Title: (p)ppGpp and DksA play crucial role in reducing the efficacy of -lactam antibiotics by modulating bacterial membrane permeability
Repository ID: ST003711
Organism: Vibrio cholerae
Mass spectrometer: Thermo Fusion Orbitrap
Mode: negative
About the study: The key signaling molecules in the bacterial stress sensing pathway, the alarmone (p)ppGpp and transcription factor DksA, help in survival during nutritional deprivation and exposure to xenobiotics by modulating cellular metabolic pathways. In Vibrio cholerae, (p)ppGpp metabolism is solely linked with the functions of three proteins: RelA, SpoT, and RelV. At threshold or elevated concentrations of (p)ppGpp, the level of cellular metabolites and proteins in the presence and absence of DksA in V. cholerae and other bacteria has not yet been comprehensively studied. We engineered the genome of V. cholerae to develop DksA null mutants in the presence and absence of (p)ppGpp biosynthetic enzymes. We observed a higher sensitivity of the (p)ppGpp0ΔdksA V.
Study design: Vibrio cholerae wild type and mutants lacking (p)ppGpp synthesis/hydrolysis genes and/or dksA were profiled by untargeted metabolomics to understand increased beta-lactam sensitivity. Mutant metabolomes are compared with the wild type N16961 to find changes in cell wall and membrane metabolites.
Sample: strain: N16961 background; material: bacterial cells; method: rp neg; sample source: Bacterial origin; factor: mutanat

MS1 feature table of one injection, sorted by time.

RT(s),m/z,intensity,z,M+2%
592,488.9795,2.1e4,-,-
592,593.0052,1.9e4,-,-
592,591.0264,1.9e4,-,-
592,588.9924,1.9e4,-,-
592,661.0662,1.7e4,-,-
592,570.9830,1.6e4,-,-
592,646.9956,1.4e4,-,-
592,577.0290,1.3e4,-,-
593,511.0008,3.4e4,-,-
593,687.0077,3.4e4,-,-
593,548.9986,3.0e4,-,-
593,378.9811,3.0e4,-,-
593,531.0071,2.9e4,-,-
593,617.0238,2.7e4,-,-
593,512.9982,2.7e4,-,-
593,560.9981,2.6e4,-,-
593,353.2158,2.6e4,-,-
593,528.9917,2.4e4,-,-
593,358.9749,2.4e4,-,-
593,557.0237,2.3e4,-,-
593,643.0201,2.3e4,-,-
593,576.9923,2.1e4,-,-
593,484.9847,2.1e4,-,-
593,448.9847,2.0e4,-,-
593,667.0015,1.9e4,-,-
593,565.0282,1.9e4,-,-
593,649.0301,1.9e4,-,-
593,539.0323,1.9e4,-,-
593,625.0111,1.9e4,-,-
593,591.0084,1.8e4,-,-
593,620.9985,1.8e4,-,-
593,621.0356,1.7e4,-,-
593,582.9831,1.6e4,-,-
593,667.0205,1.6e4,-,-
593,672.9921,1.6e4,-,-
593,731.0137,1.6e4,-,-
593,640.9866,1.5e4,-,-
593,547.0378,1.5e4,-,-
593,527.0314,1.4e4,-,-
593,605.0233,1.3e4,-,-
595,596.9981,3.3e4,-,-
595,551.0129,3.0e4,-,-
595,563.0145,2.6e4,-,-
595,571.0192,2.4e4,-,-
595,719.0137,2.4e4,-,-
595,602.9889,2.3e4,-,-
595,918.4707,2.1e4,1,-
595,733.0294,2.1e4,-,-
595,639.0266,2.0e4,-,-
595,516.9929,2.0e4,-,-
595,544.9858,1.9e4,-,-
595,500.9796,1.9e4,-,-
595,612.9930,1.9e4,-,-
595,496.9848,1.6e4,-,-
595,554.9890,1.6e4,-,-
595,542.9889,1.6e4,-,-
595,603.0449,1.5e4,-,-
595,452.9780,1.5e4,-,-
595,653.0423,1.3e4,-,-
595,747.0456,1.3e4,-,-
597,851.4867,3.0e4,-,-
597,569.0035,2.9e4,-,-
597,504.9911,2.9e4,-,-
597,472.9844,2.7e4,-,-
597,577.0113,2.6e4,-,-
597,524.9979,2.5e4,-,-
597,557.0045,2.4e4,-,-
597,589.0105,2.4e4,-,-
597,492.9915,2.4e4,-,-
597,751.0200,1.7e4,-,-
597,657.0176,1.7e4,-,-
597,556.9865,1.6e4,-,-
597,840.4542,1.3e4,-,-
597,550.9768,1.2e4,-,-
597,223.0000,1.2e4,-,-
597,689.0235,1.2e4,-,-
597,510.9823,1.1e4,-,-
599,702.5083,3.1e4,1,-
599,772.4670,2.8e4,-,-
599,536.9983,2.6e4,-,-
599,583.0189,2.1e4,-,-
599,607.0009,1.9e4,-,-
599,704.9986,1.8e4,-,-
599,522.9822,1.4e4,-,-
599,769.0108,1.4e4,-,-
599,665.0231,1.4e4,-,-
600,601.0100,1.9e4,-,-
604,777.5040,2.7e4,-,-
604,277.1447,2.6e4,-,-
604,581.0052,2.3e4,-,-
604,773.4706,1.5e4,-,-
604,440.9779,1.3e4,-,-
604,647.0323,1.1e4,-,-
604,307.1376,1.1e4,-,-
604,679.0005,9.8e3,-,-
606,852.4986,2.1e4,-,-
606,619.0006,1.6e4,-,-
606,639.0073,1.6e4,-,-
606,428.9781,1.5e4,-,-
606,673.0109,1.1e4,-,-
606,490.9752,9.8e3,-,-
606,624.9914,9.6e3,-,-
608,586.9942,2.0e4,-,-
608,566.9884,1.5e4,-,-
609,269.2124,2.7e4,-,-
609,251.0926,1.5e4,-,-
609,735.4820,1.3e4,-,-
609,141.0556,9.7e3,-,-
611,799.4865,2.0e4,-,-
611,187.9418,1.8e4,-,-
611,91.0134,1.3e4,-,-
611,283.0013,1.1e4,-,-
611,648.9923,1.1e4,-,-
611,636.9911,1.1e4,-,-
611,715.0020,1.0e4,-,-
611,284.9969,9.5e3,-,-
611,721.0297,8.5e3,-,-
613,785.5153,2.9e4,-,-
613,676.4928,2.4e4,1,-
613,377.2730,1.8e4,-,-
613,778.5074,1.6e4,-,-
613,730.5394,1.4e4,-,-
613,139.0763,1.1e4,-,-
615,509.2886,2.0e4,-,-
615,453.2261,1.3e4,-,-
615,311.2231,1.1e4,-,-
615,279.0070,8.5e3,-,-
616,285.2068,1.2e4,-,-
616,91.0129,9.5e3,-,-
618,980.6633,2.8e4,1,-
618,323.1067,1.9e4,-,-
620,706.4939,7.5e3,-,-
620,117.0555,7.1e3,-,-
622,271.2275,1.1e4,-,-
624,297.2180,1.6e4,-,-
624,426.2532,1.4e4,-,-
624,90.9928,9.6e3,-,-
624,288.9920,7.0e3,-,-
624,162.8390,6.8e3,-,-
624,287.0326,5.5e3,-,-
625,433.1278,3.5e4,-,-
625,382.1306,1.7e4,-,-
625,355.1116,1.5e4,-,-
625,295.7946,1.4e4,-,-
625,298.5211,1.3e4,-,-
625,321.1530,1.1e4,-,-
625,397.1385,8.6e3,-,-
625,314.9880,7.5e3,-,-
625,114.9897,6.9e3,-,-
625,427.1110,6.7e3,-,-
627,129.9362,8.5e3,-,-
627,501.1152,8.2e3,-,-
627,333.0181,7.7e3,-,-
627,143.0712,7.3e3,-,-
627,379.0007,6.4e3,-,-
629,619.4347,2.9e4,1,-
629,232.9319,8.5e3,-,-
629,713.0041,6.9e3,-,-
629,191.9462,6.4e3,-,-
629,194.9243,5.7e3,-,-
631,483.2729,3.5e4,1,-
631,267.1968,1.8e4,-,-
631,649.5529,1.7e4,1,-
631,617.4191,1.5e4,-,-
631,815.5068,1.5e4,1,-
631,712.4930,7.6e3,-,-
631,471.0080,6.8e3,-,-
631,856.4653,6.6e3,-,-
631,465.0177,6.5e3,-,-
631,545.0045,5.7e3,-,-
632,313.2384,3.1e4,-,-
632,759.5187,2.2e4,1,-
632,657.4505,1.9e4,1,-
632,785.4589,1.7e4,1,-
632,295.2280,1.3e4,-,-
632,508.2216,1.1e4,-,-
632,705.4718,9.6e3,-,-
632,513.0181,8.5e3,-,-
632,231.0060,7.6e3,-,-
632,90.9945,7.3e3,-,-
632,171.0662,7.2e3,-,-
632,533.0047,6.9e3,-,-
632,597.0181,6.9e3,-,-
632,547.0206,6.7e3,-,-
632,387.1146,6.5e3,-,-
632,873.4907,6.0e3,-,-
632,257.0055,6.0e3,-,-
632,481.0292,5.8e3,-,-
632,665.0419,4.9e3,-,-
634,671.4656,1.6e4,-,-
634,191.0137,1.2e4,-,-
634,218.9885,9.1e3,-,-
634,371.2440,7.7e3,-,-
634,598.9956,6.4e3,-,-
634,317.0230,6.4e3,-,-
634,324.9893,6.2e3,-,-
634,416.9979,5.6e3,-,-
634,396.9913,5.5e3,-,-
634,510.2918,5.1e3,-,-
636,223.0200,1.7e4,-,-
